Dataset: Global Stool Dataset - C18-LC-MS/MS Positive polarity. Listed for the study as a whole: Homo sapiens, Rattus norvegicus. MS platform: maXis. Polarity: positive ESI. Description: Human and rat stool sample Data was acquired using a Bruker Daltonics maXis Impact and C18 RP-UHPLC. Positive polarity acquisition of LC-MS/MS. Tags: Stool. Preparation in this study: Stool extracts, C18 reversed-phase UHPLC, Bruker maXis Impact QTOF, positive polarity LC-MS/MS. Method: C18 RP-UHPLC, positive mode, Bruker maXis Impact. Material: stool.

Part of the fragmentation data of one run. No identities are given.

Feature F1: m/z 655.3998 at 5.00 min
111.048 18
130.089 23
133.091 26
163.045 19
166.091 26
168.104 27
180.106 100
181.108 20
194.124 23
195.131 19
329.077 33
343.176 39
349.179 22
653.298 20

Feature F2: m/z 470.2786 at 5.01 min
110.075 4
126.095 5
156.081 6
166.090 18
178.090 5
180.106 13
182.096 6
199.184 4
272.157 4
285.166 9
344.180 8
345.190 100
346.194 24
470.278 39

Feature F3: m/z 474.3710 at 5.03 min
126.095 26
128.074 16
136.090 24
150.096 16
166.093 13
168.105 12
180.107 45
182.097 100
273.131 13
345.191 14
346.140 18
346.189 24
347.148 18
474.370 47

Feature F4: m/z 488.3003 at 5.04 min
110.074 5
168.107 3
178.102 25
179.105 3
180.106 4
184.113 6
196.114 100
197.116 9
474.370 3
488.300 20

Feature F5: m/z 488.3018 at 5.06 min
110.075 5
168.106 3
178.103 26
179.105 3
180.107 5
184.113 6
196.114 100
197.116 10
488.300 17

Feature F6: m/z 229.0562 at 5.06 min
127.058 8
128.065 52
129.073 20
131.054 15
139.058 22
155.064 13
157.069 100
158.072 16
167.054 6
173.064 7
184.056 16
185.064 35
186.069 8
229.056 25

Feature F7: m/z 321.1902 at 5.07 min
108.084 65
109.087 5
126.095 23
134.100 8
136.079 67
137.082 8
150.096 100
151.099 11
168.107 55
178.091 41
196.102 22
233.171 9
261.167 6
275.182 9

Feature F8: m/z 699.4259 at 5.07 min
111.045 24
133.090 48
155.075 31
168.108 43
177.116 22
180.106 100
243.130 25
293.191 25
303.175 32
305.193 26
321.186 33
381.213 43
382.207 23
696.317 23

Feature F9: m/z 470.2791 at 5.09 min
126.094 5
166.091 10
180.107 5
194.086 2
272.159 3
285.167 5
303.178 2
344.183 6
345.191 100
346.194 21
347.196 2
470.279 45

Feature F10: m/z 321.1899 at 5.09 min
108.084 76
109.088 9
126.095 22
134.100 9
136.079 65
137.083 10
150.095 100
151.098 9
168.107 54
169.109 10
178.091 48
194.122 9
196.102 20
275.183 11

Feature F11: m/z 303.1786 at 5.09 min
107.053 10
108.083 15
120.085 20
121.093 14
126.097 10
136.079 8
138.097 16
152.074 13
164.076 10
166.092 22
175.086 11
180.107 100
181.109 9
245.170 17

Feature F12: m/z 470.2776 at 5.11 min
126.094 7
166.091 11
178.091 3
180.106 8
194.085 2
271.149 3
272.158 4
285.166 6
303.178 2
344.179 7
345.190 100
346.192 27
347.196 3
470.278 39

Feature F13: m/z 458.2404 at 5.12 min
147.084 19
148.080 21
166.039 23
166.087 23
180.107 100
181.107 23
192.101 20
218.085 21
235.086 22
245.085 21
257.089 32
301.128 26
333.152 19
440.250 25

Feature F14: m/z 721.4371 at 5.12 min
120.084 24
126.094 25
133.089 52
166.091 25
168.108 30
177.117 30
180.106 100
229.161 24
293.198 30
294.190 24
327.202 31
473.217 26
474.225 24
718.398 33

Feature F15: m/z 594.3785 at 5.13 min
136.078 9
166.087 14
168.106 14
180.106 63
214.116 9
238.084 9
303.178 100
304.124 9
304.179 12
305.187 10
344.200 22
469.292 25
470.284 24
594.376 24

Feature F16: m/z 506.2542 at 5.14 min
120.083 6
123.049 6
156.063 16
164.070 5
166.091 6
180.106 100
181.109 12
182.120 6
202.068 95
203.069 8
233.129 7
345.145 6
361.147 6
488.239 6

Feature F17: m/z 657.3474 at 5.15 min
126.094 20
168.106 26
180.105 100
187.115 17
343.171 63
344.180 59
345.187 33
347.173 19
466.118 17
469.270 34
470.272 54
532.256 33
655.330 29
657.346 39

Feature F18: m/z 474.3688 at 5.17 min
136.088 24
166.090 23
168.105 34
180.106 79
182.096 97
186.094 19
194.124 21
206.122 100
207.123 20
333.152 37
346.139 17
346.194 33
347.196 32
472.279 22

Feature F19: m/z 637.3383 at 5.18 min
168.103 14
180.105 37
343.174 49
344.180 100
344.232 10
345.184 15
346.184 11
469.268 25
470.273 13
484.254 19
512.249 20
512.301 8
513.256 9
637.336 47

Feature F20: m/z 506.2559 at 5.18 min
108.084 7
126.093 6
156.063 12
165.056 5
166.088 5
168.106 9
180.106 67
181.107 9
199.183 5
202.069 100
203.070 7
204.065 8
210.131 6
293.194 6

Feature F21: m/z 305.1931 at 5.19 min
91.056 7
108.085 12
110.099 8
120.083 15
121.091 18
126.098 8
134.100 8
138.095 17
162.096 8
166.091 7
180.107 100
181.111 14
214.186 12
245.172 7

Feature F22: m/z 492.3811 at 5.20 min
120.084 7
126.093 5
128.072 11
166.090 7
168.105 7
180.106 23
181.110 5
184.075 4
196.109 6
206.084 4
347.171 5
474.370 100
475.373 28
476.375 5

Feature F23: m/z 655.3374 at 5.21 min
180.105 100
293.190 10
303.182 10
305.192 9
343.174 17
344.179 18
345.186 16
402.213 9
527.303 29
528.309 10
530.248 9
652.394 10
653.342 9
655.330 16

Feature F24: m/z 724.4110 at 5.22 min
178.088 3
180.106 8
303.175 4
307.136 4
309.155 4
345.190 4
473.224 3
474.237 33
475.241 8
599.324 62
600.325 22
601.328 8
722.399 3
724.411 100

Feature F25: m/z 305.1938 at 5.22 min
120.084 10
121.092 9
124.077 8
134.098 8
138.093 20
147.103 9
162.094 9
180.106 100
181.108 18
182.121 11
214.188 12
240.194 7
245.171 10
263.086 11

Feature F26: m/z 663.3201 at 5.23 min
166.090 76
180.107 66
204.070 37
297.130 25
325.126 68
326.126 25
337.127 100
339.136 30
466.208 28
490.209 72
492.214 28
522.239 35
631.295 64
632.292 25

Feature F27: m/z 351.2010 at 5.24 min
105.072 5
122.100 56
126.095 6
138.095 13
164.112 22
166.090 66
167.095 8
180.106 44
181.108 5
182.122 100
183.125 14
226.114 12
247.187 19
248.190 6

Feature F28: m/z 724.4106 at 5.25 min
180.107 8
303.178 3
305.192 3
307.138 3
345.191 4
473.232 3
474.236 32
475.236 9
476.231 4
599.323 76
599.410 4
600.326 27
601.330 5
724.410 100

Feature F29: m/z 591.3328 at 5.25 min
180.107 68
181.110 19
271.150 15
272.159 23
293.189 14
297.168 35
298.174 90
299.178 27
343.175 80
344.177 25
345.187 25
466.244 76
467.251 36
591.335 100

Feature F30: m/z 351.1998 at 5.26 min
122.100 52
126.093 23
138.097 44
150.089 15
159.090 16
164.114 18
166.090 95
180.106 50
181.114 22
182.122 100
188.073 16
226.114 18
247.185 47
258.084 15
